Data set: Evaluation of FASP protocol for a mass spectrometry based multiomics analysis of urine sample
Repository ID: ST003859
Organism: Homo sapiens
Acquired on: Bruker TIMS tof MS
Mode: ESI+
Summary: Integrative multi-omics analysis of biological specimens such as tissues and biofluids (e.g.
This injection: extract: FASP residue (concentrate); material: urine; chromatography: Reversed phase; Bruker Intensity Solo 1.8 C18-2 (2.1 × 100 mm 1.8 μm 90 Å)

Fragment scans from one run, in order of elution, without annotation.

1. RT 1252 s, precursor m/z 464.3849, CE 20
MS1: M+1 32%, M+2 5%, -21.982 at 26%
46.0656;18 132.9861;13 144.9414;8 399.1746;10 464.3858;1000

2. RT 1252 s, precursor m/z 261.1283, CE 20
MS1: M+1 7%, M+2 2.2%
149.7450;24 201.0012;24 256.1704;24 261.1279;1000

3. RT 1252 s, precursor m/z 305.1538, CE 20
58.0638;383 62.9804;177 67.1057;43 91.0526;330 99.7940;43 99.9823;220 174.7371;43 212.2376;234 231.6153;43 259.8614;43 305.1541;1000

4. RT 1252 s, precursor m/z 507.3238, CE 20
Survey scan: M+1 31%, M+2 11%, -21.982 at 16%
43.9858;34 112.0487;158 139.0355;41 143.0630;139 155.0650;143 265.9580;105 273.0164;34 273.1052;113 371.1611;195 374.8677;128 381.1800;49 382.9632;38 422.2176;177 423.2835;34 461.3923;139 463.5517;34 503.3862;34 505.3036;94 507.3260;1000

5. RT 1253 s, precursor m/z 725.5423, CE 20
46.0650;339 93.0660;209 124.9376;134 146.9790;146 184.0730;134 265.9606;161 283.2180;169 311.2221;224 323.1973;154 339.1906;291 341.2015;307 342.2074;154 357.2014;630 358.2044;366 360.2069;197 369.3516;165 370.3534;142 414.3998;142 422.9991;138 457.2275;146 507.3756;201 725.5366;1000

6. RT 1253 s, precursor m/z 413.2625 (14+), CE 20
88.0201;178 100.0863;55 126.7834;55 127.1978;55 132.7849;55 142.9359;1000 161.0937;160 182.0590;55 219.4650;55 227.1265;153 278.0249;190 301.1354;258 302.1443;202 302.6628;80 344.1318;294 357.1460;227 413.2626;724 415.2149;160 415.2627;294 415.2995;190 415.3241;196 619.3462;61

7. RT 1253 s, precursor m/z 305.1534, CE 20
49.8459;41 56.7854;41 58.0653;355 106.3191;46 122.9059;41 146.0845;41 169.6594;41 180.6324;41 212.2358;161 223.9089;41 281.7909;41 305.1532;1000

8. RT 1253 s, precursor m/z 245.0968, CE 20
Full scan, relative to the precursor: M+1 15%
43.0545;735 57.0697;882 58.0657;294 135.1156;824 245.0954;1000

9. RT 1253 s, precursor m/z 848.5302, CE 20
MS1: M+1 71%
59.0606;261 102.0914;157 146.9800;508 177.1242;120 184.0702;141 223.0800;120 357.1432;174 575.4972;472 576.5011;301 597.4818;823 598.4843;294 599.5020;137 605.3724;127 721.4688;528 723.4767;134 780.4178;114 780.5419;993 781.5463;763 782.5562;151 783.5604;164 804.0721;184 848.5322;1000

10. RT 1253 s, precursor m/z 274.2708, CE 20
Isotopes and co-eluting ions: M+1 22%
41.0471;59 42.0426;236 43.0538;225 46.0357;262 70.0631;184 88.0735;118 129.0588;33 231.9118;181 255.2532;181 274.2698;1000

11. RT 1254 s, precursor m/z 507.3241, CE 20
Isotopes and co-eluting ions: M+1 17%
98.0495;38 111.0394;218 129.9870;214 265.9627;115 304.9732;77 372.1679;137 421.2178;128 493.7948;38 507.3240;1000

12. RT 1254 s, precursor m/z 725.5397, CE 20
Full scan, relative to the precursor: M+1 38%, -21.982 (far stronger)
46.0646;1000 47.0684;99 55.0531;112 189.1595;135 268.9600;105 282.0491;77 287.2709;97 302.2050;103 311.2186;97 339.1872;178 356.2026;90 357.1993;442 359.2188;146 370.3475;69 567.3599;64 616.5026;79 669.4413;112 685.4360;54 686.5426;67 723.5769;52 724.0256;77 725.5414;620

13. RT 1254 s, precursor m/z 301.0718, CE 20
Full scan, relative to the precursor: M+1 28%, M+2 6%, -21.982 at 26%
55.0530;1000 72.0874;177 183.0571;177 216.9179;824 216.9344;196 256.2584;745 260.0591;177 284.2610;412

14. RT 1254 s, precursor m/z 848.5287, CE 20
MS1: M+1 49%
146.9804;315 147.9831;118 214.1517;180 247.0952;125 306.1775;118 353.2814;115 519.0790;174 532.3917;138 575.4958;462 576.4985;174 577.5034;220 597.4810;754 600.5172;118 666.5076;118 721.4698;475 722.4726;279 723.4924;151 724.4832;125 780.5466;941 781.5479;1000 846.6927;148 848.5319;967

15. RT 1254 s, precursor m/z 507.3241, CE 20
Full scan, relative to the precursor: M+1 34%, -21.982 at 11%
135.0015;210 216.0899;224 283.9665;42 354.0670;42 360.7645;61 369.4526;47 370.7542;61 390.8683;42 507.3250;1000

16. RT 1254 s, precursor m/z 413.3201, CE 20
52.9853;37 55.0542;167 142.9370;1000 143.0811;228 172.1129;163 206.9542;154 227.1253;195 275.1104;211 397.8284;37 398.3710;37 406.9684;37 413.3180;866

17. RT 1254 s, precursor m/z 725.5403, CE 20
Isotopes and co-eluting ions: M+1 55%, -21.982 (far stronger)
46.0646;805 46.0718;153 60.0427;360 107.0840;195 229.1199;129 232.9067;147 243.2069;117 246.1133;147 339.1897;159 340.1957;114 341.2063;264 357.2038;312 358.2070;99 359.2172;408 360.2154;96 369.3468;114 370.3497;219 687.5573;111 704.9670;114 723.2834;105 723.5750;177 725.5424;1000

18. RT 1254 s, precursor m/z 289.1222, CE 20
43.0542;191 119.9684;82 156.8967;82 289.1223;1000

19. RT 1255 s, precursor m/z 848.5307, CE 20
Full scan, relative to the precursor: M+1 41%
135.1153;138 146.9815;521 333.1998;72 465.2314;109 478.3195;109 575.4996;149 597.4752;274 598.4874;314 599.4833;269 599.6895;74 708.5126;106 721.4693;154 722.4720;261 723.4891;120 742.5663;77 780.5449;1000 780.6469;72 781.5500;657 782.5548;261 846.5436;72 846.6351;90 848.5331;423

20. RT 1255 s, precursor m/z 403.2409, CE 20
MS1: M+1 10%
62.9811;155 86.0011;129 129.9869;115 173.0127;26 201.8823;26 248.1601;55 280.2101;26 309.2124;26 310.1362;26 323.3383;26 337.8838;26 358.3022;89 363.3574;26 403.2408;1000

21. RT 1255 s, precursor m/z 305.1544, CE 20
58.0651;296 65.0474;148 73.8084;44 84.9770;44 111.1438;44 129.9871;158 130.9905;202 194.9003;44 200.7717;44 296.5376;44 305.1545;1000

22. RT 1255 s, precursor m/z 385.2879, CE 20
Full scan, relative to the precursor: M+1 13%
46.0647;719 200.2246;984 257.9142;141 343.1270;656 385.2860;1000

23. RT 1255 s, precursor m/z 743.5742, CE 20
57.0702;202 124.1199;151 132.9824;130 184.0728;116 195.0952;236 209.0758;171 295.2178;164 333.2083;130 357.2055;298 373.1930;353 373.2351;168 374.1985;219 374.2286;130 375.2115;901 376.2206;158 377.2177;209 385.3440;164 405.3316;127 464.3877;168 684.4884;123 741.5356;469 743.5699;1000

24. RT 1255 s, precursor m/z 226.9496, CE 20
55.0541;1000 90.9758;487 99.9322;80 133.9939;89 223.2462;80

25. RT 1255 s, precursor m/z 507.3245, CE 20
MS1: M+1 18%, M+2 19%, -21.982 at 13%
71.0980;15 215.0979;15 224.0283;84 264.8844;15 325.1463;67 370.1984;41 371.1643;36 401.1681;63 416.2394;19 421.2167;74 440.1474;55 441.2913;196 486.9175;15 507.3253;1000

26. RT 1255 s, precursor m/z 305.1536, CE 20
41.0380;233 55.0183;222 58.0659;534 59.0738;418 87.3286;48 105.0667;132 109.0461;48 126.6171;48 188.7703;48 213.2334;90 213.2445;196 219.1746;196 221.2452;48 272.1497;48 305.1525;1000

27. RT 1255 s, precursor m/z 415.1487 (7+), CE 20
57.0697;600 57.7161;215 82.3092;138 90.9755;492 124.1114;677 142.9382;1000 176.9907;584 270.0198;431 271.1660;538 272.7672;138 286.0312;446 290.8329;138 346.7207;138 358.6302;154 373.2659;138 377.2631;354 417.0385;569 417.1558;354 417.2715;738 418.2257;523 430.6623;138 552.0549;138

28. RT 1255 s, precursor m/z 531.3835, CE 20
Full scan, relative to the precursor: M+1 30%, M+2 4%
55.0367;38 57.9969;84 60.0429;181 138.0707;38 164.9193;260 173.0227;84 197.9803;143 281.2160;38 383.1262;38 418.0428;92 432.0921;38 464.3847;370 465.3841;101 516.1576;38 531.3806;1000

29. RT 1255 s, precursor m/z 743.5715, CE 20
113.0947;199 127.1482;273 184.0716;346 221.0858;256 265.9596;261 266.9939;176 313.2808;238 357.1946;244 369.3483;477 373.1925;301 375.2109;830 377.2265;324 378.2300;318 438.3211;199 526.2939;210 549.4863;358 683.5591;227 708.4420;233 708.9498;227 726.5529;307 741.5342;1000 741.5704;358

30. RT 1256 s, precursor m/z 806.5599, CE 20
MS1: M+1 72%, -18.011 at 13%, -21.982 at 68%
46.0649;457 61.0410;185 145.1037;163 146.9809;518 184.0687;268 184.0894;169 208.1106;169 491.2479;185 503.3262;236 553.3411;172 600.4968;326 621.4755;367 622.4792;486 623.4953;208 625.5080;259 745.4656;230 780.5988;201 781.5532;208 782.5519;156 804.4196;153 804.5494;498 806.5559;1000

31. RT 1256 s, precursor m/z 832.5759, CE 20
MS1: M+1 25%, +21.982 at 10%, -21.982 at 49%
71.0704;373 146.9815;546 163.1481;422 268.2686;216 341.3077;184 349.1930;260 393.2175;178 491.2547;222 599.4850;205 612.6011;232 647.4993;189 649.5080;508 652.5903;211 727.5489;184 762.5582;243 773.4984;319 787.5383;200 815.3910;400 830.5599;384 830.5943;184 830.8809;265 832.5757;1000

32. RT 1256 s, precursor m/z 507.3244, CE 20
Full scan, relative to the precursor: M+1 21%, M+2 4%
172.0621;46 183.0977;125 231.0363;108 283.2772;56 349.2690;82 441.0994;115 505.3764;138 507.3260;1000

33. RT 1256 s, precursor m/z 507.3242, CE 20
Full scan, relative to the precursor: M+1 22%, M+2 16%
57.0734;161 112.0471;115 155.0652;214 251.7372;37 270.3140;140 310.2079;189 330.9743;86 361.7496;173 372.1687;206 376.4627;41 378.0302;37 424.6654;37 464.3849;78 507.3267;1000

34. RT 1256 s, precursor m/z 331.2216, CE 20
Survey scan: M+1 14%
91.0526;644 161.1819;200 200.1505;711 310.2384;1000 312.1989;244 331.2202;822

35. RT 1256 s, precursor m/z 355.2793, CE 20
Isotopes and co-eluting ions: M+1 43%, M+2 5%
56.0497;314 70.0759;44 114.1564;44 199.9397;44 290.0132;44 355.2769;1000

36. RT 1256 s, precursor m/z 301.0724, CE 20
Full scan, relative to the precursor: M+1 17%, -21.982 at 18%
44.0493;1000 85.0304;474 149.0323;118 174.1392;118 222.7955;118 241.1410;382

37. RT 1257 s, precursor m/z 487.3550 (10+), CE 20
43.8587;25 45.0329;263 46.0645;466 46.0738;104 59.3507;25 69.2312;25 73.0283;107 86.0964;161 102.4827;25 158.1345;51 224.2357;79 424.3933;969 425.3989;331 426.3973;68 426.7643;59 440.1459;65 442.4018;209 443.4079;161 487.3553;1000 489.3331;172 489.3568;90 490.2946;107

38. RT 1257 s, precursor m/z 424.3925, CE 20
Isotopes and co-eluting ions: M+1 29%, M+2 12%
41.0410;232 156.8923;118 352.3655;41 357.1432;95 360.1223;186 366.2835;159 368.7491;41 380.2645;173 381.0858;141 424.3928;1000

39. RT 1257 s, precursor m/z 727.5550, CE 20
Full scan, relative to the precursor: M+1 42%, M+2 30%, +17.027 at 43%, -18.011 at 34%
46.0642;642 47.0691;195 107.0834;233 125.1327;148 134.9999;110 164.9171;132 175.1076;129 184.0691;160 226.0122;120 340.1898;141 357.2003;660 358.2021;403 359.2122;141 360.2209;141 469.1412;132 545.4502;110 670.4938;113 685.4280;132 711.5536;123 725.4908;173 725.5409;1000 727.5486;727

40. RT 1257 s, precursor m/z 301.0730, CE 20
44.0535;1000 46.0667;559 54.1819;153 77.8483;153 114.1984;169 181.6054;153 201.6144;153 244.9261;153 251.4031;153

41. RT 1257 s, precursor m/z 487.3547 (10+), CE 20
46.0648;281 57.0701;161 65.6637;22 138.1262;72 152.1397;94 158.1350;118 159.1375;135 176.1431;144 210.2137;53 241.2406;72 424.3926;312 425.3965;289 425.4367;87 426.3927;115 442.4111;344 442.4344;89 443.4056;123 487.3569;1000 489.3104;91 489.3366;178 490.4164;89 492.1233;43

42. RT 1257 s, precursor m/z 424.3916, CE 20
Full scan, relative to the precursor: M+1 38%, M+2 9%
43.0540;281 95.0858;125 101.8678;34 158.1372;209 193.9010;34 241.9539;34 281.1528;34 357.2748;122 358.1444;145 367.1122;99 408.3623;103 424.3926;1000

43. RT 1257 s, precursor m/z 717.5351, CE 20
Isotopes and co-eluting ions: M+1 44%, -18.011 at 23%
60.0430;75 67.0531;57 146.1078;39 147.1136;49 196.1020;51 223.0914;41 237.1084;54 317.2053;71 333.2014;145 335.1819;38 335.2160;222 349.1944;381 349.2313;150 350.1988;55 351.2086;156 352.2231;39 463.2137;40 647.5489;71 709.9739;39 715.5250;381 715.6769;39 717.5332;1000

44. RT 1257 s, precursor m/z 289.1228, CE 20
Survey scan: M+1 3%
185.8577;44 191.1532;44 246.1181;44 275.1918;44 289.1243;1000

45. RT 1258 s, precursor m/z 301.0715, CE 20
50.5027;180 110.8391;180 155.0655;1000 195.9373;180 226.1205;780 228.3618;180 265.1198;200

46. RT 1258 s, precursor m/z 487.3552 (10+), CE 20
44.0559;93 45.0324;70 46.0647;195 47.1125;23 49.0677;23 61.2768;23 75.0259;73 176.1440;88 305.1771;57 375.2544;100 420.1688;52 424.3924;697 424.5648;47 425.0345;47 425.3885;97 442.4020;462 443.4048;152 456.1772;73 487.3566;1000 489.3360;83 489.4352;27 489.4909;27

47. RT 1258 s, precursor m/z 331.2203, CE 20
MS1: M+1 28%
65.0383;137 91.0525;397 134.9526;44 199.1334;196 240.2697;250 246.1822;44 331.2224;1000

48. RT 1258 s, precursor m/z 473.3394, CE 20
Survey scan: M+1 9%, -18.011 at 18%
64.8891;55 116.0514;276 134.9998;325 194.7818;55 229.7557;55 344.1972;123 399.2717;153 417.1515;196 425.3951;147 427.3064;319 429.3645;160 473.3388;1000

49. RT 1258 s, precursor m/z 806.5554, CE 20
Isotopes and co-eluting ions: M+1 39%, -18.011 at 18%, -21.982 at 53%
67.0539;86 83.0838;112 95.0828;102 119.0854;104 146.9802;772 171.1142;112 184.0702;212 239.2286;130 249.2644;110 415.2131;92 438.2231;96 441.2292;88 504.9360;81 601.5099;110 621.4842;212 623.4933;285 624.4995;139 626.5128;257 747.4816;106 780.5346;173 804.5425;794 806.5605;1000

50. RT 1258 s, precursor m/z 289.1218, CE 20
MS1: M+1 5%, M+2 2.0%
48.9973;123 51.9652;123 91.0523;712 106.0697;123 289.1234;1000

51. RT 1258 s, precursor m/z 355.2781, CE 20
58.0650;340 58.0728;181 62.9812;170 67.0530;198 70.0628;31 90.9743;118 106.0211;31 135.0035;122 162.9106;31 239.7854;31 242.0004;31 300.6713;31 303.9972;31 310.3082;108 355.2779;1000

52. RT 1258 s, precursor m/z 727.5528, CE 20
46.0649;1000 160.1195;61 189.0873;90 191.0659;148 197.9736;105 274.2561;117 297.2416;135 324.7535;67 341.2051;197 357.1974;63 358.2064;96 359.2169;229 360.2209;76 361.2313;123 370.3473;99 377.2116;74 613.4807;94 686.4353;58 725.5385;556 725.5668;200 725.5899;101 727.5545;644

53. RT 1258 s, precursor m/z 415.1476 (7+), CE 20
45.0323;130 46.1679;31 46.3240;31 53.5244;31 57.3053;31 84.4909;31 95.0827;188 96.3141;31 116.0514;116 142.9368;1000 172.1145;126 210.0728;119 367.1934;31 369.1506;31 415.1516;109 417.2067;160 417.2577;174 419.2736;109 434.1597;160 480.8120;31 638.4225;31 731.5317;31

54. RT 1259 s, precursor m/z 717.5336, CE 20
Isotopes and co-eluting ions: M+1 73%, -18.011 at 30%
105.0699;64 223.0917;45 225.1060;61 309.9872;45 333.1993;80 334.2050;58 335.2186;125 342.2451;51 347.2395;35 349.1969;219 349.2291;98 351.2110;229 352.2128;97 353.2207;48 435.1843;42 435.2872;37 535.9319;37 675.9664;36 715.4452;66 715.4751;78 715.5233;501 717.5354;1000

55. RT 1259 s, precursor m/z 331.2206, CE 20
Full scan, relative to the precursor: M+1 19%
58.0656;254 240.2605;321 243.8548;50 329.4061;50 331.2197;1000

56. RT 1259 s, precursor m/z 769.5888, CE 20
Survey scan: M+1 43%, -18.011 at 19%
60.0430;188 74.0948;151 81.0688;146 107.0836;117 146.9803;206 184.0725;622 233.1199;151 283.8239;198 335.2154;130 399.2125;149 514.3559;149 576.5058;133 589.2969;141 599.5035;128 644.5538;125 703.5558;172 758.5623;172 759.5637;214 760.5800;136 767.5416;146 767.5790;128 769.5870;1000

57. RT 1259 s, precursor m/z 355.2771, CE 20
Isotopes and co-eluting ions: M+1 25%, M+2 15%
57.9269;31 58.0643;251 119.0733;226 141.0415;31 180.9072;31 185.1256;31 245.2258;146 289.1337;101 355.2779;1000

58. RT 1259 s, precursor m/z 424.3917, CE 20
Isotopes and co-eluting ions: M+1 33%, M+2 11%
102.8760;66 197.1161;66 282.1604;66 292.9623;66 306.8071;66 309.1270;559 316.1273;375 342.1038;331 357.1459;346 424.3925;1000

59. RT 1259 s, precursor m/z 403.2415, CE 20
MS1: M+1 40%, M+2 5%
40.9122;14 72.9548;14 129.9854;51 223.8053;49 226.9506;51 265.9622;73 283.2576;52 358.3023;29 359.3656;57 360.0305;14 403.2440;1000

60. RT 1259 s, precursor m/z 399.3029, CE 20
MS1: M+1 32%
46.0652;212 46.9855;44 57.0709;83 153.1197;68 227.1252;50 255.1196;56 265.9602;47 274.7592;13 276.1309;53 297.2775;52 321.3146;35 335.7780;13 399.3032;1000
